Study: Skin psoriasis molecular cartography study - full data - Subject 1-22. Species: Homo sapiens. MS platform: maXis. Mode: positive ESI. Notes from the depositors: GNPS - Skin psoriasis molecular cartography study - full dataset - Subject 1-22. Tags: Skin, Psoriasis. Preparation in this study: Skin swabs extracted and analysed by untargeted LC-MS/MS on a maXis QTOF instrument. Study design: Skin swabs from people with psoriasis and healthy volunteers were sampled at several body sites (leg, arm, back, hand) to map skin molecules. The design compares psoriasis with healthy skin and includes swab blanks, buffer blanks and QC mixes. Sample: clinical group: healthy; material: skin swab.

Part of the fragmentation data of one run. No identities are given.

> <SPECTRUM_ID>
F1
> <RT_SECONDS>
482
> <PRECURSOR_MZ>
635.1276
[81.0690, 56]
[133.0925, 57]
[177.1118, 112]
[183.1158, 71]
[184.8896, 55]
[239.0928, 56]
[267.2656, 72]
[329.2477, 52]
[351.2841, 54]
[353.2486, 52]
[386.9835, 65]
[399.3525, 63]
[406.2490, 62]
[421.0129, 53]
[421.9948, 55]
[477.0146, 82]
[478.0084, 55]
[525.0953, 76]
[599.1346, 70]
[633.1512, 293]
[633.4425, 128]
[635.1307, 999]

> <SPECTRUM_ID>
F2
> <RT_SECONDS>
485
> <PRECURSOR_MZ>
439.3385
[139.1107, 58]
[141.1231, 55]
[142.1314, 70]
[152.0433, 101]
[171.1143, 74]
[174.1398, 59]
[175.1481, 62]
[185.1245, 55]
[191.1795, 124]
[193.0885, 57]
[199.1476, 55]
[205.1916, 72]
[206.0868, 64]
[217.1894, 56]
[220.2164, 70]
[245.2209, 58]
[249.2115, 71]
[264.2414, 58]
[285.2494, 65]
[346.1405, 67]
[385.8206, 81]
[439.3396, 999]

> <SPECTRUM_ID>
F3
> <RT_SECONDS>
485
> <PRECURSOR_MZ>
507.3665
[123.0327, 18]
[236.2458, 53]
[257.1492, 23]
[269.1894, 35]
[295.1430, 43]
[311.2894, 30]
[312.3010, 48]
[407.3516, 46]
[445.3583, 61]
[459.3075, 30]
[464.3314, 28]
[505.1879, 46]
[505.2407, 30]
[507.3705, 999]

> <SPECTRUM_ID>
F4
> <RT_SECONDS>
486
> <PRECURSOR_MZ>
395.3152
[135.1151, 59]
[155.0099, 82]
[183.1753, 49]
[189.1554, 55]
[195.1017, 63]
[207.0533, 36]
[207.0963, 78]
[227.1924, 62]
[254.2608, 107]
[321.3286, 84]
[393.1858, 69]
[393.2346, 30]
[393.2900, 39]
[395.3128, 999]

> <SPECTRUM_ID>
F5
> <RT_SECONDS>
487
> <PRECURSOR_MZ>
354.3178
[95.0153, 41]
[97.0995, 44]
[102.0319, 43]
[111.0456, 37]
[113.0753, 36]
[113.1341, 44]
[127.0890, 39]
[131.0868, 69]
[147.0861, 39]
[153.0949, 33]
[156.1357, 36]
[211.2393, 36]
[212.2119, 34]
[257.2323, 32]
[261.2344, 38]
[295.2827, 36]
[303.2688, 35]
[313.2910, 190]
[331.3044, 999]
[332.3053, 163]
[333.3042, 49]
[354.3179, 656]

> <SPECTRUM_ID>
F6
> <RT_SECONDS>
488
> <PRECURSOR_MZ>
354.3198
[85.0474, 46]
[89.0400, 31]
[95.0170, 54]
[99.0642, 135]
[113.0241, 41]
[131.0903, 42]
[135.0836, 34]
[177.1655, 34]
[183.0686, 49]
[259.0789, 32]
[285.2591, 38]
[289.2447, 43]
[295.2745, 33]
[296.2836, 31]
[313.2892, 198]
[314.2922, 38]
[315.2864, 31]
[331.3039, 513]
[332.3055, 171]
[333.3081, 84]
[349.3068, 52]
[354.3180, 999]

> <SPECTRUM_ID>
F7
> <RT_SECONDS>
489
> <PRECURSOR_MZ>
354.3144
[97.0458, 76]
[99.0612, 148]
[113.0753, 52]
[115.0564, 77]
[135.0488, 54]
[147.0805, 100]
[175.9126, 74]
[230.1429, 65]
[232.1003, 85]
[236.1328, 65]
[239.1272, 93]
[272.1577, 107]
[296.2828, 46]
[313.2939, 168]
[314.2943, 76]
[324.3337, 74]
[331.3029, 999]
[332.3132, 136]
[337.3216, 43]
[349.2947, 86]
[349.3234, 60]
[354.3177, 922]

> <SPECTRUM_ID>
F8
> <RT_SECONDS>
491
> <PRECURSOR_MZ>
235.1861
[86.0945, 999]
[87.0994, 244]
[109.0962, 171]
[227.1566, 110]

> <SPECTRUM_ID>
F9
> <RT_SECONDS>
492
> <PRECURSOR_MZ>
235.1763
[86.0944, 999]
[126.0650, 187]
[176.1234, 118]

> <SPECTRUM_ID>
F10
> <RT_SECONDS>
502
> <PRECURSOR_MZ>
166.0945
[124.0849, 240]
[125.0808, 119]
[166.0983, 999]

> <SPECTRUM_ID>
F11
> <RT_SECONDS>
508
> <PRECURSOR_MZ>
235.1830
[86.0978, 104]
[87.0998, 46]
[152.0733, 13]
[166.1226, 17]
[192.1837, 16]
[235.1808, 999]

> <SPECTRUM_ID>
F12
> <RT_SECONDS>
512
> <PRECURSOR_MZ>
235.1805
[86.0962, 142]
[235.1798, 999]

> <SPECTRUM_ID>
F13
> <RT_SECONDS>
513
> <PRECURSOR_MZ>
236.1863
[86.0953, 999]
[87.0966, 120]
[152.0045, 85]
[236.1826, 659]

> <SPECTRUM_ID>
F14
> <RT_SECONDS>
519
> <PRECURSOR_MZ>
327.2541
[311.2363, 88]
[327.2518, 999]

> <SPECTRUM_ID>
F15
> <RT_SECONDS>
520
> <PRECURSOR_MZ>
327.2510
[127.1111, 999]
[201.1606, 395]
[253.1060, 115]
[281.9093, 625]
[325.1656, 230]

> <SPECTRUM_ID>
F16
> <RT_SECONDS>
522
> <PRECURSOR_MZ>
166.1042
[124.0849, 999]
[125.0697, 182]

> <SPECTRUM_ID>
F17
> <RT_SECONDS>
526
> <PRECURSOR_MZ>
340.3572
[89.0805, 91]
[99.1137, 171]
[113.1384, 83]
[126.9434, 91]
[127.1431, 80]
[169.1901, 91]
[183.2100, 97]
[197.2299, 69]
[239.2760, 53]
[279.0226, 59]
[281.1511, 64]
[281.3227, 88]
[340.3619, 999]

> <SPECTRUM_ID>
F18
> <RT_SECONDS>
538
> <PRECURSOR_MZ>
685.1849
[165.0761, 122]
[167.0559, 386]
[173.1152, 136]
[225.2654, 116]
[239.0921, 126]
[299.0591, 155]
[359.0269, 298]
[360.0281, 200]
[371.2499, 228]
[400.9954, 136]
[418.9970, 317]
[420.9910, 228]
[474.9996, 999]
[476.0027, 250]
[477.0020, 365]
[493.0099, 362]
[494.0132, 257]
[495.0097, 193]
[563.0656, 415]
[564.0660, 232]
[565.0645, 212]
[681.5658, 176]

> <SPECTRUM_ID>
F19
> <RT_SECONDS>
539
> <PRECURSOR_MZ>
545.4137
[85.0997, 112]
[99.9022, 50]
[145.0957, 92]
[171.1372, 82]
[207.1340, 82]
[233.1152, 999]
[234.1156, 215]
[236.1831, 99]
[251.2507, 84]
[259.1369, 120]
[261.1349, 58]
[263.1624, 202]
[264.1636, 97]
[283.1593, 70]
[306.2343, 97]
[336.2049, 100]
[399.3774, 53]
[443.2807, 73]
[449.2364, 97]
[543.3937, 175]
[543.4516, 99]
[545.4119, 590]

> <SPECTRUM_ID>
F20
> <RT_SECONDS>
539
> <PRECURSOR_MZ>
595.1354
[147.0634, 112]
[149.0436, 211]
[167.0543, 633]
[168.0548, 96]
[239.0941, 185]
[299.0589, 136]
[326.9609, 100]
[359.0263, 252]
[384.9532, 148]
[400.9887, 190]
[402.9668, 95]
[411.3700, 115]
[418.9911, 430]
[419.9901, 243]
[458.9676, 103]
[459.9641, 105]
[475.0031, 999]
[476.0008, 344]
[476.9981, 341]
[493.0115, 284]
[494.0096, 195]
[563.0712, 197]

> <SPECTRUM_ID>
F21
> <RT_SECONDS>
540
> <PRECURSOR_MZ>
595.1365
[91.0567, 201]
[147.0648, 99]
[149.0439, 187]
[167.0548, 999]
[168.0555, 117]
[239.0936, 145]
[299.0603, 158]
[359.0270, 344]
[360.0322, 94]
[400.9819, 105]
[418.9958, 437]
[419.9940, 209]
[420.9938, 119]
[475.0010, 994]
[476.0029, 459]
[477.0025, 300]
[493.0166, 357]
[494.0125, 228]
[495.0115, 107]
[563.0729, 133]
[564.0776, 97]
[565.0699, 66]

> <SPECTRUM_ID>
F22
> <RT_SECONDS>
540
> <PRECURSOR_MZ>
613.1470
[99.0525, 279]
[111.0510, 223]
[111.0730, 246]
[139.1456, 349]
[173.1273, 205]
[200.1375, 186]
[215.1833, 237]
[226.2641, 214]
[255.2245, 251]
[257.1345, 242]
[275.2763, 228]
[283.2968, 274]
[341.3383, 451]
[353.2250, 200]
[400.9940, 205]
[411.3575, 999]
[412.3596, 730]
[413.3520, 186]
[489.3055, 209]
[535.4120, 270]
[579.4548, 205]
[611.4609, 739]

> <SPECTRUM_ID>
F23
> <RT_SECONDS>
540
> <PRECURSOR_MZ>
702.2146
[149.0448, 373]
[239.0957, 999]
[299.0601, 442]
[355.0661, 307]
[359.0257, 457]
[400.9851, 699]
[401.9838, 304]
[418.9948, 670]
[420.0023, 429]
[420.9922, 329]
[475.0019, 751]
[475.9994, 432]
[493.0186, 251]
[563.0707, 856]
[564.0695, 273]
[595.1309, 784]
[596.1356, 649]
[597.1432, 345]
[651.1469, 426]
[652.1389, 343]
[653.1578, 273]
[667.1807, 348]

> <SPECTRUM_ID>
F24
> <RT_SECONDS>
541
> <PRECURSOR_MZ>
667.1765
[149.0438, 108]
[167.0558, 184]
[221.0835, 98]
[225.0446, 205]
[226.0422, 83]
[239.0939, 999]
[240.0939, 122]
[285.0088, 119]
[295.1026, 89]
[299.0612, 193]
[355.0688, 197]
[356.0754, 113]
[359.0330, 166]
[400.9950, 91]
[418.9962, 271]
[419.9944, 94]
[429.0891, 159]
[475.0088, 138]
[476.0049, 93]
[489.0516, 95]
[563.0800, 125]
[564.0740, 101]

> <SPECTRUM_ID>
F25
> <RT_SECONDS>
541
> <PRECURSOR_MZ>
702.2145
[149.0465, 264]
[167.0542, 234]
[225.0416, 276]
[239.0954, 401]
[299.0644, 221]
[300.0635, 181]
[359.0312, 384]
[360.0270, 190]
[400.9777, 175]
[419.0015, 605]
[475.0033, 999]
[476.0021, 223]
[477.0034, 175]
[493.0206, 171]
[563.0691, 468]
[564.0710, 295]
[565.0717, 318]
[595.1369, 695]
[596.1364, 323]
[597.1330, 422]
[651.1442, 164]
[652.1491, 283]

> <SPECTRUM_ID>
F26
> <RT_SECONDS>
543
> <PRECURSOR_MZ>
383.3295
[93.0654, 21]
[179.1839, 78]
[223.0927, 72]
[243.1773, 56]
[271.2087, 41]
[315.3064, 27]
[340.3531, 28]
[351.8209, 48]
[365.1652, 35]
[367.2683, 34]
[381.3009, 40]
[381.3263, 39]
[383.3311, 999]

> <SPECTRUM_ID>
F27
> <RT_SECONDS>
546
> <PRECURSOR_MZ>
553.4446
[96.0868, 18]
[101.0734, 15]
[117.0873, 18]
[144.0997, 25]
[184.2214, 18]
[237.1858, 23]
[243.1221, 14]
[335.2191, 18]
[361.2615, 21]
[395.3416, 16]
[414.2720, 19]
[433.3644, 15]
[435.3858, 15]
[455.3438, 17]
[477.3855, 15]
[531.2724, 16]
[550.6335, 139]
[551.2774, 18]
[551.3374, 57]
[551.4490, 24]
[551.6274, 58]
[553.4414, 999]

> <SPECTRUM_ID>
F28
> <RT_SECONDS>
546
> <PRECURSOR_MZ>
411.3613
[158.1044, 55]
[159.1201, 115]
[161.0959, 81]
[175.1159, 26]
[181.0886, 119]
[213.1671, 60]
[265.0991, 45]
[271.2016, 93]
[293.9724, 65]
[321.1816, 62]
[341.1565, 62]
[349.2200, 64]
[361.2203, 31]
[389.1906, 41]
[393.3477, 62]
[409.2575, 55]
[409.4119, 41]
[411.3663, 999]

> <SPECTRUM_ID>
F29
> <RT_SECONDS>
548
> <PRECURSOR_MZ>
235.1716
[86.0976, 999]
[86.1786, 68]
[175.0900, 148]

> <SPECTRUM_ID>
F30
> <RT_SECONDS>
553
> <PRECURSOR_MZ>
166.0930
[105.9834, 44]
[108.9989, 255]
[124.0874, 999]
[125.0801, 121]
[151.0172, 137]
